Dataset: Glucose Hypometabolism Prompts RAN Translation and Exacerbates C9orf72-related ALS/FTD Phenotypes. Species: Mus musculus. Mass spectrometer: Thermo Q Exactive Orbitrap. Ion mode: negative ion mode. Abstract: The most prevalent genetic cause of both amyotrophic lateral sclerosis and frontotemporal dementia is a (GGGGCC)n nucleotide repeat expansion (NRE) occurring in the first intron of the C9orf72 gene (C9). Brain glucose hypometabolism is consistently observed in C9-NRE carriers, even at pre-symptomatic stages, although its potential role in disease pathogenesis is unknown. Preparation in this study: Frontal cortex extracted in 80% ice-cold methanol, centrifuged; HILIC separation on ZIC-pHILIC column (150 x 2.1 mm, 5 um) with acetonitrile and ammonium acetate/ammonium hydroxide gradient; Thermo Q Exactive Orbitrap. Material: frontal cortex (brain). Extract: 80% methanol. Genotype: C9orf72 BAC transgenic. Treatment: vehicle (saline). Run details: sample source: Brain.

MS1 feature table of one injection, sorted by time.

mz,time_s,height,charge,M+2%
256.236,658,3.0e4,-,-
119.069,658,2.3e4,-,-
189.040,658,2.0e4,-,-
252.884,660,2.1e5,-,-
254.882,660,1.9e5,-,-
269.962,660,1.9e5,-,-
271.960,660,1.8e5,-,-
80.917,660,1.8e5,-,-
230.067,660,1.5e5,-,-
334.126,660,9.7e4,-,-
230.114,660,8.7e4,-,-
154.027,660,8.1e4,-,-
836.205,660,5.7e4,1,-
228.064,660,5.0e4,-,-
72.574,660,4.4e4,-,-
378.097,660,3.9e4,-,-
425.146,660,3.2e4,-,-
181.062,660,2.7e4,-,-
138.056,660,2.5e4,-,-
72.573,660,2.2e4,-,-
165.055,660,2.2e4,-,-
675.121,661,7.6e4,-,-
304.060,661,6.5e4,-,-
176.817,661,5.0e4,-,-
187.097,661,4.4e4,-,-
250.145,661,3.5e4,-,-
120.012,661,3.2e4,-,-
112.015,661,3.1e4,-,-
288.908,661,2.4e4,-,-
142.014,661,2.2e4,-,-
152.071,661,2.2e4,-,-
263.035,661,2.0e4,-,-
125.900,662,9.0e4,-,-
178.815,662,8.2e4,-,-
140.919,662,6.3e4,-,-
127.897,662,5.4e4,-,-
364.035,662,4.4e4,-,-
180.813,662,3.6e4,-,-
205.071,662,3.2e4,-,-
119.000,662,2.1e4,-,-
243.077,662,1.9e4,-,-
489.142,663,1.8e5,1,-
170.833,663,1.3e5,-,-
142.917,663,7.5e4,-,-
227.008,663,5.1e4,-,-
516.113,663,4.5e4,-,-
119.039,663,4.3e4,-,-
960.222,663,3.4e4,-,-
256.991,663,3.1e4,-,-
139.051,663,3.1e4,-,-
185.056,663,2.9e4,-,-
284.267,663,2.8e4,-,-
182.045,663,2.7e4,-,-
305.345,663,2.5e4,-,-
87.045,663,2.4e4,-,-
132.982,663,2.1e4,-,-
272.089,664,2.5e5,1,-
498.103,664,2.0e5,1,-
496.088,664,1.8e5,-,-
431.090,664,1.6e5,-,-
76.521,664,1.5e5,-,-
116.934,664,7.7e4,-,-
333.049,664,4.5e4,-,-
982.205,664,3.9e4,-,-
150.056,664,3.7e4,-,-
254.078,664,2.9e4,-,-
511.124,664,2.9e4,-,-
347.025,664,2.7e4,-,-
676.124,664,2.7e4,-,-
232.924,664,2.6e4,-,-
255.881,664,2.2e4,-,-
796.226,666,7.8e4,-,-
171.139,666,6.7e4,-,-
87.020,666,5.0e4,-,-
344.032,666,4.8e4,-,-
920.243,666,3.4e4,-,-
117.075,666,3.3e4,-,-
215.056,666,3.3e4,-,-
369.986,666,3.1e4,-,-
382.135,666,2.2e4,-,-
635.142,667,2.4e5,1,12
288.066,667,1.0e5,-,-
657.124,667,4.1e4,-,-
367.989,667,3.4e4,-,-
173.957,667,2.9e4,-,-
232.979,668,7.1e4,-,-
324.093,668,4.4e4,-,-
166.054,668,3.8e4,-,-
310.076,668,3.2e4,-,-
167.035,668,2.9e4,-,-
391.021,668,2.6e4,-,-
154.947,668,2.5e4,-,-
211.001,669,1.6e5,-,-
481.100,669,1.3e5,-,-
299.038,669,1.3e5,-,-
212.998,669,5.6e4,-,-
89.027,669,3.7e4,-,-
218.030,669,3.5e4,-,-
382.063,669,3.2e4,-,-
203.023,669,3.0e4,-,-
651.113,669,2.9e4,-,-
475.111,670,1.2e5,-,-
280.103,670,6.9e4,-,-
152.046,670,3.2e4,-,-
493.108,671,1.2e5,-,-
355.979,671,6.5e4,-,-
193.014,671,6.5e4,-,-
490.094,671,5.6e4,-,-
258.061,671,5.6e4,-,-
234.033,671,5.4e4,-,-
515.090,671,4.5e4,-,-
379.069,673,9.3e4,-,-
188.056,673,8.5e4,-,-
337.063,673,7.4e4,-,-
357.026,673,7.0e4,-,-
497.093,673,6.7e4,-,-
317.057,673,6.7e4,-,-
371.082,673,6.1e4,-,-
173.045,673,5.3e4,-,-
204.004,673,5.0e4,-,-
146.057,674,1.9e5,-,-
175.039,674,1.9e5,-,-
329.112,674,1.3e5,-,-
143.108,674,1.2e5,-,-
337.089,674,7.7e4,-,-
170.046,674,6.4e4,-,-
330.063,675,2.2e5,-,-
293.099,675,1.8e5,-,-
145.804,675,1.8e5,-,-
522.087,675,1.6e5,-,-
146.289,675,1.4e5,-,-
331.055,675,1.0e5,-,-
374.053,675,9.2e4,-,-
250.057,675,4.5e4,-,-
320.062,676,2.5e5,-,-
330.979,676,1.6e5,-,-
114.936,676,1.6e5,-,-
278.002,676,9.1e4,-,-
357.134,676,3.6e4,-,-
100.012,676,2.8e4,-,-
71.014,677,2.1e5,-,-
436.023,677,1.7e5,-,-
349.041,677,1.5e5,-,-
116.007,677,1.3e5,-,-
201.021,677,1.2e5,-,-
125.900,677,1.2e5,-,-
300.039,677,8.2e4,-,-
331.046,677,8.1e4,-,-
86.000,677,3.4e4,-,-
89.763,677,3.0e4,-,-
202.072,679,2.6e5,-,-
174.708,679,1.9e5,-,-
504.090,679,1.7e5,-,-
238.020,679,1.6e5,-,-
175.344,679,1.3e5,-,-
663.131,679,1.0e5,-,-
127.003,679,1.0e5,-,-
419.009,679,8.3e4,-,-
244.013,679,7.7e4,-,-
346.036,679,3.7e4,-,-
87.766,679,3.5e4,-,-
534.122,679,3.1e4,-,-
122.024,680,1.9e5,-,-
175.051,680,1.9e5,-,-
146.063,680,1.5e5,-,-
366.040,680,1.4e5,-,-
360.034,680,5.6e4,-,-
514.997,680,3.9e4,-,-
513.094,680,3.1e4,-,-
87.045,680,3.0e4,-,-
175.002,681,1.6e5,-,-
634.153,681,1.5e5,-,-
175.006,681,1.4e5,-,-
257.028,681,9.8e4,-,-
372.030,681,7.1e4,-,-
389.012,681,6.7e4,-,-
139.015,681,6.7e4,-,-
526.072,681,5.9e4,-,-
378.103,681,3.0e4,-,-
151.061,682,5.5e4,-,-
163.040,682,5.3e4,-,-
487.099,683,2.0e5,-,-
265.020,683,1.0e5,-,-
123.056,683,6.1e4,-,-
151.051,683,5.2e4,-,-
88.012,683,2.1e4,-,-
131.046,683,1.7e4,-,-
127.040,684,6.1e4,-,-
164.071,684,6.0e4,-,-
232.979,684,5.1e4,-,-
127.897,684,4.6e4,-,-
390.036,684,2.6e4,-,-
393.047,686,2.6e5,-,-
161.045,686,1.9e5,-,-
122.025,686,1.8e5,-,-
391.032,686,1.3e5,-,-
766.107,686,1.3e5,1,-
383.048,686,8.0e4,-,-
463.049,686,6.1e4,-,-
392.051,686,5.7e4,-,-
184.061,686,4.9e4,-,-
158.046,686,4.5e4,-,-
127.998,686,3.1e4,-,-
301.065,687,1.9e5,-,-
620.137,687,9.4e4,-,-
139.003,687,8.0e4,-,-
153.019,687,6.2e4,-,-
165.066,687,5.2e4,-,-
429.057,687,5.2e4,-,-
321.087,688,1.4e5,-,-
306.047,688,1.0e5,-,-
316.048,688,9.7e4,-,-
441.051,688,7.7e4,-,-
343.117,688,4.9e4,-,-
237.124,688,4.6e4,-,-
132.038,689,2.3e5,-,-
295.003,689,2.0e5,-,-
372.980,689,1.5e5,-,-
132.044,689,1.4e5,-,-
137.035,689,1.1e5,-,-
440.051,689,7.9e4,-,-
229.998,689,5.5e4,-,-
257.078,689,5.1e4,-,-
265.067,690,1.6e5,-,-
310.963,690,1.2e5,-,-
132.239,690,8.8e4,-,-
421.024,690,7.7e4,-,-
135.045,690,7.0e4,-,-
303.023,690,6.6e4,-,-
110.981,690,6.6e4,-,-
141.030,690,6.1e4,-,-
108.045,690,5.6e4,-,-
195.051,690,4.6e4,-,-
83.025,690,2.9e4,-,-
125.024,692,1.4e5,-,-
131.823,692,1.2e5,-,-
386.096,692,9.7e4,-,-
356.952,692,7.7e4,-,-
193.023,692,6.5e4,-,-
267.072,692,5.5e4,-,-
399.979,692,5.3e4,-,-
383.550,692,2.9e4,-,-
208.962,692,2.9e4,-,-
418.069,693,2.3e5,-,-
251.052,693,2.1e5,-,-
342.911,693,2.0e5,-,-
302.099,693,2.0e5,-,-
231.135,693,1.9e5,-,-
154.012,693,1.6e5,-,-
299.034,693,1.5e5,-,-
285.979,693,1.1e5,-,-
189.962,693,1.1e5,-,-
394.098,693,9.8e4,-,-
442.069,693,7.8e4,-,-
157.087,693,7.5e4,-,-
377.997,693,6.7e4,-,-
171.066,693,5.6e4,-,-
230.007,693,5.6e4,-,-
137.003,693,4.1e4,-,-
125.047,693,2.8e4,-,-
247.970,693,2.7e4,-,-
329.975,693,2.6e4,-,-
258.038,694,2.2e5,-,-
190.951,694,2.1e5,-,-
390.070,694,1.9e5,-,-
344.968,694,1.4e5,-,-
442.972,694,1.2e5,-,-
314.994,694,1.2e5,-,-
259.057,694,1.0e5,-,-
333.005,694,1.0e5,-,-
322.000,694,8.2e4,-,-
229.083,694,8.1e4,-,-
190.959,694,7.9e4,-,-
269.088,694,7.7e4,-,-
125.035,694,7.5e4,-,-
372.060,694,7.5e4,-,-
268.936,694,7.4e4,-,-
159.030,694,7.1e4,-,-
378.072,694,6.8e4,-,-
230.067,694,6.3e4,-,-
380.989,694,5.8e4,-,-
244.959,694,5.0e4,-,-
87.020,694,4.6e4,-,-
119.025,694,4.5e4,-,-
257.176,694,4.4e4,-,-
185.056,694,4.3e4,-,-
275.088,694,2.9e4,-,-
192.033,694,2.6e4,-,-
395.063,695,2.5e5,1,-
283.029,695,1.3e5,-,-
369.025,695,1.2e5,-,-
141.019,695,9.2e4,-,-
267.939,695,8.7e4,-,-
179.118,695,8.7e4,-,-
88.988,695,8.4e4,-,-
377.011,695,8.1e4,-,-
326.906,695,6.9e4,-,-
173.056,695,6.1e4,-,-
139.007,695,5.7e4,-,-
284.950,695,5.2e4,-,-
190.007,695,3.7e4,-,-
111.016,695,2.4e4,-,-
391.021,695,2.0e4,-,-
239.067,696,2.2e5,-,-
366.108,696,1.9e5,-,-
122.025,696,1.8e5,-,-
207.051,696,1.7e5,-,-
580.121,696,1.1e5,-,-
247.049,696,1.0e5,-,-
192.988,696,9.3e4,-,-
396.083,696,8.9e4,-,-
203.067,696,8.8e4,-,-
300.996,696,8.4e4,-,-
312.093,696,6.5e4,-,-
169.098,696,6.4e4,-,-
341.051,696,6.1e4,-,-
394.067,696,6.0e4,-,-
344.917,696,5.5e4,-,-
118.023,696,5.1e4,-,-
230.022,696,4.2e4,-,-
100.040,696,4.1e4,-,-
445.082,696,3.9e4,-,-
222.062,696,3.6e4,-,-
381.031,696,3.6e4,-,-
361.007,698,1.6e5,-,-
126.019,698,1.1e5,-,-
163.025,698,8.8e4,-,-
285.072,698,5.7e4,-,-
273.986,698,5.6e4,-,-
321.022,698,5.4e4,-,-
401.057,698,4.9e4,-,-
469.077,698,4.5e4,-,-
215.056,698,4.4e4,-,-
428.057,698,3.7e4,-,-
295.031,699,1.9e5,-,-
170.997,699,1.8e5,-,-
278.034,699,1.8e5,-,-
305.995,699,1.1e5,-,-
179.014,699,1.1e5,-,-
210.033,699,8.0e4,-,-
239.017,699,7.7e4,-,-
415.005,699,6.0e4,-,-
360.015,699,5.7e4,-,-
102.028,699,4.8e4,-,-
178.994,699,4.2e4,-,-
465.064,699,4.1e4,-,-
171.077,699,4.1e4,-,-
116.983,699,4.0e4,-,-
278.088,699,3.2e4,-,-
131.991,700,2.1e5,-,-
273.050,700,1.3e5,-,-
238.981,700,6.7e4,-,-
147.020,700,6.0e4,-,-
287.065,700,5.0e4,-,-
313.004,700,4.8e4,-,-
126.056,700,4.2e4,-,-
137.986,700,3.9e4,-,-
115.015,700,3.8e4,-,-
206.030,700,3.7e4,-,-
247.093,700,3.3e4,-,-
140.071,700,2.8e4,-,-
109.029,700,2.6e4,-,-
189.053,701,6.6e4,-,-
237.124,701,4.7e4,-,-
127.897,701,4.0e4,-,-
162.041,701,3.1e4,-,-
99.020,701,2.9e4,-,-
250.145,701,2.8e4,-,-
199.170,701,2.5e4,-,-
151.026,701,2.4e4,-,-
298.000,701,2.3e4,-,-
326.109,701,2.2e4,-,-
105.019,702,1.4e5,-,-
380.083,702,1.1e5,-,-
156.066,702,7.0e4,-,-
217.082,702,5.5e4,-,-
151.051,702,5.4e4,-,-
308.098,702,4.7e4,-,-
563.069,702,4.0e4,-,-
128.040,702,3.8e4,-,-
150.002,702,3.7e4,-,-
167.035,702,3.6e4,-,-
154.051,702,3.6e4,-,-
377.120,702,3.4e4,-,-
242.052,702,3.2e4,-,-
468.129,702,3.1e4,-,-
89.002,702,2.6e4,-,-
291.027,702,2.3e4,-,-
263.035,702,2.1e4,-,-
142.016,704,2.0e5,-,-
243.062,704,1.7e5,-,-
444.031,704,1.7e5,-,-
141.009,704,9.9e4,-,-
422.050,704,9.5e4,-,-
142.998,704,6.8e4,-,-
447.095,704,6.5e4,-,-
585.051,704,6.4e4,-,-
171.102,704,5.5e4,-,-
219.978,704,5.1e4,-,-
726.069,704,3.7e4,-,-
